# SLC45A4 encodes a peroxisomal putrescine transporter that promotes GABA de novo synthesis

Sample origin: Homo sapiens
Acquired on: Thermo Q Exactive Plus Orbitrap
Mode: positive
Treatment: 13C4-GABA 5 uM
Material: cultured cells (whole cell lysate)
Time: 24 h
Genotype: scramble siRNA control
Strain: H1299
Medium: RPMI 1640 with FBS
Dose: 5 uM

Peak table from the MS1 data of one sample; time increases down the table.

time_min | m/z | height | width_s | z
6.45 | 240.002 | 4.7e4 | 5 | -
6.45 | 130.086 | 4.5e4 | 16 | -
6.45 | 326.253 | 4.4e4 | 11 | -
6.45 | 191.128 | 3.6e4 | 11 | -
6.45 | 211.096 | 3.5e4 | 10 | -
6.45 | 207.078 | 3.4e4 | 7 | -
6.45 | 232.169 | 3.3e4 | 13 | -
6.45 | 406.279 | 2.7e5 | 7 | 1
6.45 | 202.056 | 1.4e5 | 15 | -
6.45 | 178.122 | 1.2e5 | 6 | -
6.45 | 117.066 | 1.1e5 | 5 | -
6.45 | 284.185 | 8.9e4 | 10 | -
6.45 | 322.185 | 8.7e4 | 8 | -
6.45 | 323.039 | 8.3e4 | 11 | -
6.45 | 339.017 | 7.9e4 | 9 | -
6.45 | 371.315 | 5.3e4 | 16 | -
6.45 | 92.071 | 4.7e4 | 12 | -
6.45 | 86.061 | 4.6e4 | 18 | -
6.45 | 96.045 | 4.6e4 | 15 | -
6.45 | 239.018 | 4.6e4 | 6 | -
6.45 | 183.032 | 4.5e4 | 12 | -
6.45 | 105.034 | 4.4e4 | 12 | -
6.46 | 193.143 | 2.9e5 | 13 | -
6.46 | 168.123 | 1.7e5 | 11 | -
6.46 | 121.067 | 1.0e5 | 4 | -
6.46 | 308.279 | 9.7e4 | 13 | -
6.46 | 185.045 | 9.6e4 | 14 | -
6.46 | 103.043 | 9.4e4 | 4 | -
6.46 | 282.013 | 8.1e4 | 8 | -
6.46 | 152.107 | 7.5e4 | 16 | -
6.46 | 334.921 | 6.7e4 | 10 | -
6.46 | 125.071 | 5.2e4 | 14 | -
6.46 | 102.059 | 4.6e4 | 4 | -
6.46 | 203.995 | 4.4e4 | 14 | -
6.46 | 182.117 | 4.0e4 | 12 | -
6.46 | 202.000 | 3.8e4 | 13 | -
6.46 | 180.995 | 3.8e4 | 10 | -
6.46 | 518.945 | 3.3e4 | 2 | -
6.47 | 210.170 | 1.2e5 | 12 | -
6.47 | 119.073 | 7.9e4 | 5 | -
6.47 | 115.087 | 6.0e4 | 20 | -
6.47 | 222.112 | 5.4e4 | 14 | -
6.47 | 458.933 | 5.2e4 | 3 | -
6.47 | 401.206 | 4.5e4 | 12 | -
6.47 | 196.126 | 4.2e4 | 11 | -
6.47 | 178.880 | 3.3e4 | 3 | -
6.47 | 115.123 | 2.8e5 | 16 | -
6.47 | 200.893 | 1.0e5 | 2 | -
6.47 | 219.174 | 3.5e4 | 11 | -
6.48 | 338.964 | 1.2e5 | 12 | -
6.48 | 264.975 | 7.1e4 | 3 | -
6.48 | 322.990 | 6.7e4 | 3 | -
6.48 | 420.969 | 1.1e5 | 3 | -
6.48 | 318.947 | 1.1e5 | 3 | -
6.48 | 404.992 | 7.7e4 | 2 | -
6.48 | 266.865 | 5.3e4 | 2 | -
6.48 | 80.954 | 4.8e4 | 2 | -
6.48 | 134.081 | 4.1e4 | 14 | -
6.48 | 282.896 | 3.7e4 | 1 | -
6.48 | 220.941 | 3.5e4 | 2 | -
6.49 | 218.943 | 2.7e5 | 3 | -
6.49 | 184.920 | 2.5e5 | 2 | -
6.49 | 250.891 | 2.2e5 | 2 | -
6.49 | 198.989 | 1.9e5 | 4 | -
6.49 | 312.891 | 7.3e4 | 2 | -
6.49 | 183.011 | 5.3e4 | 2 | -
6.49 | 122.945 | 4.9e4 | 2 | -
6.49 | 245.971 | 3.4e4 | 1 | -
6.49 | 360.957 | 2.4e5 | 3 | -
6.49 | 442.961 | 1.7e5 | 3 | -
6.49 | 239.977 | 1.5e5 | 5 | -
6.49 | 147.162 | 1.3e5 | 19 | -
6.49 | 146.925 | 1.3e5 | 3 | -
6.49 | 334.873 | 7.9e4 | 2 | -
6.49 | 332.894 | 7.6e4 | 1 | -
6.49 | 290.884 | 5.8e4 | 2 | -
6.49 | 379.991 | 4.7e4 | 12 | -
6.49 | 130.142 | 4.6e4 | 18 | -
6.50 | 266.922 | 2.7e5 | 3 | -
6.50 | 226.930 | 1.5e5 | 2 | -
6.50 | 204.226 | 1.5e5 | 34 | -
6.50 | 300.945 | 1.4e5 | 3 | -
6.50 | 313.234 | 1.0e5 | 3 | -
6.50 | 286.942 | 9.3e4 | 2 | -
6.50 | 129.052 | 8.1e4 | 3 | -
6.50 | 240.975 | 7.1e4 | 2 | -
6.50 | 434.971 | 6.9e4 | 2 | -
6.50 | 225.997 | 6.8e4 | 3 | -
6.50 | 408.937 | 6.2e4 | 2 | -
6.50 | 213.109 | 6.0e4 | 2 | -
6.50 | 310.912 | 5.2e4 | 2 | -
6.51 | 380.900 | 2.1e5 | 2 | -
6.51 | 165.000 | 1.9e5 | 5 | -
6.51 | 450.948 | 1.5e5 | 3 | -
6.51 | 281.951 | 1.3e5 | 3 | -
6.51 | 159.185 | 1.1e5 | 2 | -
6.51 | 598.974 | 1.1e5 | 1 | -
6.51 | 356.912 | 1.1e5 | 2 | -
6.51 | 240.999 | 1.0e5 | 4 | -
6.51 | 239.088 | 9.8e4 | 3 | -
6.51 | 402.881 | 9.6e4 | 2 | -
6.51 | 358.918 | 9.1e4 | 2 | -
6.51 | 340.881 | 9.0e4 | 2 | -
6.51 | 274.936 | 8.9e4 | 2 | -
6.51 | 546.885 | 8.5e4 | 2 | -
6.51 | 348.977 | 8.1e4 | 2 | -
6.51 | 286.949 | 7.9e4 | 2 | -
6.51 | 288.944 | 6.9e4 | 2 | -
6.51 | 484.884 | 6.4e4 | 1 | -
6.51 | 348.925 | 5.7e4 | 1 | -
6.51 | 419.315 | 4.8e4 | 19 | -
6.51 | 265.176 | 4.8e4 | 19 | -
6.51 | 460.923 | 3.1e5 | 3 | -
6.51 | 378.920 | 2.7e5 | 2 | -
6.51 | 362.956 | 2.7e5 | 7 | -
6.51 | 400.902 | 1.7e5 | 2 | -
6.51 | 282.949 | 1.7e5 | 3 | -
6.51 | 522.923 | 1.5e5 | 3 | -
6.51 | 466.979 | 1.5e5 | 4 | -
6.51 | 304.007 | 1.4e5 | 6 | -
6.51 | 462.902 | 1.4e5 | 2 | -
6.51 | 544.905 | 1.2e5 | 2 | -
6.51 | 524.903 | 1.1e5 | 2 | -
6.51 | 422.884 | 1.1e5 | 2 | -
6.51 | 266.974 | 1.1e5 | 3 | -
6.51 | 482.905 | 1.0e5 | 1 | -
6.51 | 438.942 | 1.0e5 | 2 | -
6.51 | 107.967 | 1.0e5 | 3 | -
6.51 | 184.888 | 9.7e4 | 5 | -
6.51 | 252.928 | 9.0e4 | 2 | -
6.51 | 478.323 | 8.4e4 | 1 | -
6.51 | 181.981 | 8.0e4 | 3 | -
6.51 | 370.947 | 7.8e4 | 1 | -
6.51 | 264.985 | 6.5e4 | 2 | -
6.52 | 270.956 | 2.9e5 | 4 | -
6.52 | 520.944 | 2.8e5 | 3 | -
6.52 | 299.109 | 2.6e5 | 6 | -
6.52 | 272.956 | 2.6e5 | 4 | -
6.52 | 532.951 | 2.5e5 | 3 | -
6.52 | 246.036 | 2.3e5 | 2 | -
6.52 | 408.308 | 1.6e5 | 3 | -
6.52 | 413.265 | 1.4e5 | 5 | -
6.52 | 586.889 | 1.3e5 | 2 | -
6.52 | 187.119 | 1.3e5 | 3 | -
6.52 | 323.002 | 1.3e5 | 4 | -
6.52 | 393.297 | 1.2e5 | 1 | -
6.52 | 708.911 | 1.2e5 | 1 | -
6.52 | 162.907 | 1.2e5 | 5 | -
6.52 | 626.908 | 1.1e5 | 2 | -
6.52 | 424.282 | 1.1e5 | 2 | -
6.52 | 438.916 | 9.9e4 | 3 | -
6.52 | 140.068 | 8.3e4 | 2 | -
6.52 | 638.916 | 7.5e4 | 2 | -
6.52 | 728.914 | 2.0e5 | 2 | -
6.52 | 328.039 | 2.0e5 | 3 | -
6.52 | 444.960 | 1.5e5 | 3 | -
6.52 | 788.933 | 1.5e5 | 3 | -
6.52 | 564.908 | 1.4e5 | 3 | -
6.52 | 602.947 | 1.4e5 | 2 | -
6.52 | 472.939 | 1.1e5 | 2 | -
6.52 | 127.087 | 9.9e4 | 22 | -
6.52 | 636.944 | 9.6e4 | 2 | -
6.52 | 490.940 | 9.5e4 | 2 | -
6.52 | 686.923 | 9.4e4 | 2 | -
6.52 | 250.177 | 9.0e4 | 2 | -
6.52 | 720.919 | 8.5e4 | 2 | -
6.52 | 517.934 | 8.4e4 | 2 | -
6.52 | 330.968 | 8.3e4 | 3 | -
6.53 | 624.929 | 3.0e5 | 3 | -
6.53 | 706.932 | 2.2e5 | 3 | -
6.53 | 697.913 | 2.0e5 | 2 | -
6.53 | 105.026 | 2.0e5 | 2 | -
6.53 | 554.942 | 1.8e5 | 3 | -
6.53 | 617.961 | 1.7e5 | 3 | -
6.53 | 500.305 | 1.6e5 | 3 | -
6.53 | 551.936 | 1.6e5 | 1 | -
6.53 | 810.916 | 1.2e5 | 2 | -
6.53 | 189.969 | 1.1e5 | 4 | -
6.53 | 377.945 | 9.6e4 | 3 | -
6.53 | 216.128 | 7.8e4 | 3 | -
6.53 | 364.952 | 7.7e4 | 3 | -
6.53 | 368.950 | 7.6e4 | 3 | -
6.53 | 696.956 | 2.8e5 | 3 | -
6.53 | 615.910 | 2.6e5 | 2 | -
6.53 | 535.958 | 2.5e5 | 2 | -
6.53 | 738.914 | 2.2e5 | 3 | -
6.53 | 820.917 | 2.1e5 | 2 | -
6.53 | 510.935 | 2.1e5 | 2 | -
6.53 | 574.909 | 2.0e5 | 2 | -
6.53 | 750.894 | 1.9e5 | 2 | -
6.53 | 533.908 | 1.7e5 | 2 | -
6.53 | 660.962 | 1.5e5 | 5 | -
6.53 | 861.918 | 1.4e5 | 2 | -
6.53 | 739.904 | 1.4e5 | 2 | -
6.53 | 646.910 | 1.3e5 | 2 | -
6.53 | 832.896 | 1.3e5 | 2 | -
6.53 | 588.941 | 1.3e5 | 3 | -
6.53 | 668.892 | 1.3e5 | 2 | -
6.53 | 261.131 | 1.1e5 | 4 | -
6.53 | 604.921 | 9.8e4 | 2 | -
